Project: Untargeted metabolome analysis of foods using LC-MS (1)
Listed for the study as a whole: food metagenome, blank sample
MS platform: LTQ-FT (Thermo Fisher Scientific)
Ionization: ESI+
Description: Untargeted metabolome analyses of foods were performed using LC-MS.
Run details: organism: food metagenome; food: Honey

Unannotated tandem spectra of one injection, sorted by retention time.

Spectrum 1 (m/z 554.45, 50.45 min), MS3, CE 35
s (>33%) | 158.114

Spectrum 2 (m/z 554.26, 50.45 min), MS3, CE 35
s (>33%) | 363.936

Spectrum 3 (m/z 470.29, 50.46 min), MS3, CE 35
s (>33%) | 220.158, 308.205
m (8-33%) | 154.893, 234.059, 290.231, 291.166, 334.261, 453.370
w (<8%) | 162.866, 198.317, 237.097, 354.192, 371.229, 399.354, 452.232

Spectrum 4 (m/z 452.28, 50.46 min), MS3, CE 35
s (>33%) | 219.069, 233.241, 290.055, 291.207
m (8-33%) | 220.366, 381.977

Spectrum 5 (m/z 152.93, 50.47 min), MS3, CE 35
s (>33%) | 80.963, 92.973, 97.876, 135.225

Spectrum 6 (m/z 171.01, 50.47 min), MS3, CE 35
s (>33%) | 153.066
m (8-33%) | 124.857, 126.935, 128.942, 143.106, 153.954

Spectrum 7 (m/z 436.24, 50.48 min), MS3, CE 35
s (>33%) | 196.027, 374.254, 392.342, 394.302, 418.402
m (8-33%) | 155.720, 223.208, 226.125, 228.270, 252.556, 266.224, 278.187, 356.117, 372.016, 380.148, 390.344, 400.430, 408.304
w (<8%) | 202.040, 238.246, 249.946, 262.249, 282.241, 288.256, 300.419, 344.271, 370.434, 376.422

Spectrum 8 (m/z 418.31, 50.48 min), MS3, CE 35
s (>33%) | 372.331, 374.321, 390.182, 400.289
m (8-33%) | 160.204, 201.710, 225.955, 238.401, 239.058, 334.539, 338.132, 362.562, 375.971
w (<8%) | 208.191, 266.342, 292.316, 306.148

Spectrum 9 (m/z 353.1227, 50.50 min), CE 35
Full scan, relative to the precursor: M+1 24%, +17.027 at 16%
s (>33%) | 161.100
m (8-33%) | 221.179, 264.064, 335.168
w (<8%) | 119.036, 235.068, 264.887, 266.207, 266.955, 274.115, 288.894, 293.284, 294.286, 307.170, 325.094, 334.311, 336.159

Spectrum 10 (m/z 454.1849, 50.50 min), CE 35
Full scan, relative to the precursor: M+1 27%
s (>33%) | 436.305
m (8-33%) | 392.273, 394.222, 408.340, 418.268
w (<8%) | 202.085, 374.277, 376.274, 390.052, 423.286

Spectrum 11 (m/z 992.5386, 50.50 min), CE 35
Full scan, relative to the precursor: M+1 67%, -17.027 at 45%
s (>33%) | 324.789, 831.363
m (8-33%) | 596.040

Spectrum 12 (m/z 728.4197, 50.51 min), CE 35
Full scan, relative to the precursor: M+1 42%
s (>33%) | 304.947, 319.256, 349.375, 523.547, 526.744, 554.329, 555.408, 556.334, 622.221, 635.841, 638.886, 694.239, 712.402
m (8-33%) | 333.197, 370.410, 463.173, 518.538, 533.224, 553.320, 582.220, 589.877
w (<8%) | 521.509, 532.120

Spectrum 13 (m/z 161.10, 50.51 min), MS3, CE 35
s (>33%) | 132.815

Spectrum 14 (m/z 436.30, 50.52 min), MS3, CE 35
s (>33%) | 254.049, 374.272, 390.348, 392.236, 394.191, 408.284, 418.337
m (8-33%) | 196.083, 226.283, 264.006, 296.338, 300.080, 306.062, 320.270, 365.584, 376.277, 377.575
w (<8%) | 158.031, 197.985, 239.951, 241.117, 284.318, 290.295, 346.454, 350.373, 362.461, 395.280, 419.213

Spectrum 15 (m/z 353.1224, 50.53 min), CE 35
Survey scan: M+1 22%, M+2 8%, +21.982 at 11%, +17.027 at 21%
s (>33%) | 161.036
m (8-33%) | 291.346, 335.260
w (<8%) | 132.929, 136.151, 180.158, 204.223, 204.851, 209.111, 236.153, 256.287, 282.996, 293.696, 295.299, 299.361, 307.019, 310.241, 317.241, 336.345

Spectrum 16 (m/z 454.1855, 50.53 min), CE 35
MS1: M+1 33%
s (>33%) | 436.265
m (8-33%) | 374.300, 392.290, 418.218
w (<8%) | 201.988, 296.230, 376.408, 390.301, 394.354, 407.388, 408.393, 435.300, 437.331

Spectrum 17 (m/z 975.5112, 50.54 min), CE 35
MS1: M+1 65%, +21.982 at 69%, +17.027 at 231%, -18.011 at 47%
s (>33%) | 632.331, 715.139, 829.524, 927.671, 957.310
m (8-33%) | 813.612

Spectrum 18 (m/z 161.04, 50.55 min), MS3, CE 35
s (>33%) | 132.890

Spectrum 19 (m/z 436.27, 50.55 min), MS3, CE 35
s (>33%) | 226.147, 392.278, 418.364
m (8-33%) | 196.017, 224.306, 252.398, 270.390, 346.381, 350.121, 374.467, 375.717, 376.336, 390.284, 394.424, 408.383
w (<8%) | 155.760, 158.174, 216.061, 239.953, 247.147, 266.288, 300.216, 306.129, 308.246, 345.243, 366.293, 372.221, 419.536

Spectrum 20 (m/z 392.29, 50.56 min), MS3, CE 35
s (>33%) | 374.245
m (8-33%) | 186.000, 252.135, 263.911, 350.089, 356.487
w (<8%) | 276.415, 303.888, 305.342, 348.104

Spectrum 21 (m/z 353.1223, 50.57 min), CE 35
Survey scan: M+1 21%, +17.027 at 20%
s (>33%) | 161.057, 334.929
m (8-33%) | 307.105, 333.088
w (<8%) | 119.030, 184.994, 190.821, 220.994, 251.224, 265.269, 275.064, 289.295, 312.207

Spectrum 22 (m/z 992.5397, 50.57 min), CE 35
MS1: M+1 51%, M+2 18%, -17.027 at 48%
s (>33%) | 575.379, 776.595, 902.566
m (8-33%) | 974.220

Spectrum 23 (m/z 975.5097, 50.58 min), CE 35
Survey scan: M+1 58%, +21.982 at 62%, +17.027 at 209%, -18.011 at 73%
s (>33%) | 813.455, 945.316, 954.072
m (8-33%) | 795.800, 828.702, 949.063
w (<8%) | 767.536, 854.090

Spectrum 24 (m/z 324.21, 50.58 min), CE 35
s (>33%) | 268.224
w (<8%) | 212.219

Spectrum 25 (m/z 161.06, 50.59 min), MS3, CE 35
s (>33%) | 133.042

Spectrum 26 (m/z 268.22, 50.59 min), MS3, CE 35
s (>33%) | 212.118
w (<8%) | 252.182

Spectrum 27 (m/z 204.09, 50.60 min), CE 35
s (>33%) | 113.887, 167.990, 186.033
m (8-33%) | 95.952, 126.012, 137.949, 143.943, 156.010
w (<8%) | 97.065, 126.838, 145.097, 149.950, 173.888

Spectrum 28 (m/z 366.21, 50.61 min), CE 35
s (>33%) | 204.072, 331.349, 348.061
m (8-33%) | 186.160, 294.919, 313.191, 349.146
w (<8%) | 140.921, 165.102, 182.217, 187.157, 268.134, 320.137

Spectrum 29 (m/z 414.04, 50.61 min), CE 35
s (>33%) | 324.003
m (8-33%) | 288.219, 294.114, 301.283, 302.284, 378.230, 396.354
w (<8%) | 153.005, 169.086, 180.988, 209.218, 210.240, 257.776, 312.304, 325.970, 336.752, 339.901, 376.317, 383.891

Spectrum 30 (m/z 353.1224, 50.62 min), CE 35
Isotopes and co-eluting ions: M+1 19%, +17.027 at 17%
s (>33%) | 161.141, 162.040, 308.189, 309.222, 336.178, 337.173
m (8-33%) | 154.049, 185.039, 200.250, 280.289, 310.140, 318.255
w (<8%) | 113.055

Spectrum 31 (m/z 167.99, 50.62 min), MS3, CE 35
s (>33%) | 109.982, 125.895, 137.987, 150.057
m (8-33%) | 126.923, 140.059
w (<8%) | 107.870, 122.015, 149.179

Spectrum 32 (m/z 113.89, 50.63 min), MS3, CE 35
s (>33%) | 95.892

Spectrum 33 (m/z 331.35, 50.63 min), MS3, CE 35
s (>33%) | 126.799, 313.398
m (8-33%) | 139.305, 144.758, 265.042, 277.002, 286.683, 295.032

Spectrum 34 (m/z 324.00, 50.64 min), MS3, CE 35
s (>33%) | 306.222
m (8-33%) | 204.100

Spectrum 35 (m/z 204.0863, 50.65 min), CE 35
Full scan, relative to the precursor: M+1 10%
s (>33%) | 113.975, 168.012
m (8-33%) | 95.990, 125.956, 137.949, 143.931, 155.988, 186.092
w (<8%) | 126.921, 145.027, 149.971, 162.088, 195.132

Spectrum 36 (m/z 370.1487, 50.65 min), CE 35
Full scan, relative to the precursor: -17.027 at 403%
s (>33%) | 352.173, 353.147
m (8-33%) | 207.149, 256.238, 278.958, 281.298, 308.025, 310.237, 325.160, 326.121, 339.160, 351.204
w (<8%) | 190.885, 209.059, 212.151, 215.258, 274.052, 284.310, 294.176, 303.007, 324.346, 334.062, 335.191

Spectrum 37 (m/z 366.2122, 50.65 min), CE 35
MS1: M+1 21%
s (>33%) | 331.123
m (8-33%) | 204.202, 348.199, 349.301
w (<8%) | 137.998, 143.848, 186.953, 295.128, 313.048, 317.176, 320.975

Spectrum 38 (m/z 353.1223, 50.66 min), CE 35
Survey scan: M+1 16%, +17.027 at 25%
s (>33%) | 160.956, 162.081, 308.218, 318.384, 336.291
m (8-33%) | 255.982, 310.346, 312.076, 319.160
w (<8%) | 234.077

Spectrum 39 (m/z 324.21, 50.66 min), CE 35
s (>33%) | 268.194
w (<8%) | 212.074, 306.190

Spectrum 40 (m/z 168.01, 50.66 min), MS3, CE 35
s (>33%) | 110.021, 125.889, 138.016, 150.048
m (8-33%) | 127.142
w (<8%) | 62.186, 80.970, 98.008, 121.980, 124.225

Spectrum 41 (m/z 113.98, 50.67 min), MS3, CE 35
s (>33%) | 95.949

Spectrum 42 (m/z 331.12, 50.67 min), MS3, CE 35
s (>33%) | 208.208, 265.293, 312.935
m (8-33%) | 168.441

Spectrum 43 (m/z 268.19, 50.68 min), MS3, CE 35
s (>33%) | 212.058
m (8-33%) | 252.125

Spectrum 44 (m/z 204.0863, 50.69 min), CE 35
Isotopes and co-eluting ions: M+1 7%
s (>33%) | 113.908, 167.963, 186.058
m (8-33%) | 95.891, 125.956, 137.927, 143.916, 149.957, 156.018
w (<8%) | 110.004, 127.025, 145.088, 162.040, 195.175

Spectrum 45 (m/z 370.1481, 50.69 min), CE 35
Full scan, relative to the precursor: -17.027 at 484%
s (>33%) | 350.216, 352.235, 353.112
m (8-33%) | 139.021, 143.001, 270.224, 289.223, 307.047, 311.163, 321.331, 323.159, 326.135, 334.241
w (<8%) | 276.292, 298.185, 322.321, 340.040

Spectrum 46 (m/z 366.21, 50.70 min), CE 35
s (>33%) | 331.125
m (8-33%) | 204.052, 313.186, 348.173, 349.146
w (<8%) | 181.981, 186.116, 211.879, 275.810, 295.059, 319.933

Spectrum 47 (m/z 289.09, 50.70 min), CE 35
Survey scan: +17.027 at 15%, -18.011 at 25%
s (>33%) | 126.912, 271.063
m (8-33%) | 134.887, 145.102, 168.992, 198.809, 223.222, 234.983, 243.126, 253.138, 260.728
w (<8%) | 108.904, 151.092, 160.901, 193.151, 197.098, 205.122, 210.045, 211.174, 212.928, 233.186, 240.836

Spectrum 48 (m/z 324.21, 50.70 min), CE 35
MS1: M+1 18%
s (>33%) | 268.160
w (<8%) | 212.132, 306.107

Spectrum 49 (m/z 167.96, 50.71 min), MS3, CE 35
s (>33%) | 109.945, 125.958, 126.999, 149.893
m (8-33%) | 121.921, 137.934
w (<8%) | 98.144, 111.864, 139.825

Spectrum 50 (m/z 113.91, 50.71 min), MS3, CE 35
s (>33%) | 95.991

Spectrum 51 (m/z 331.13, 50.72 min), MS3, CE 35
s (>33%) | 213.255, 295.165
m (8-33%) | 265.006, 316.247
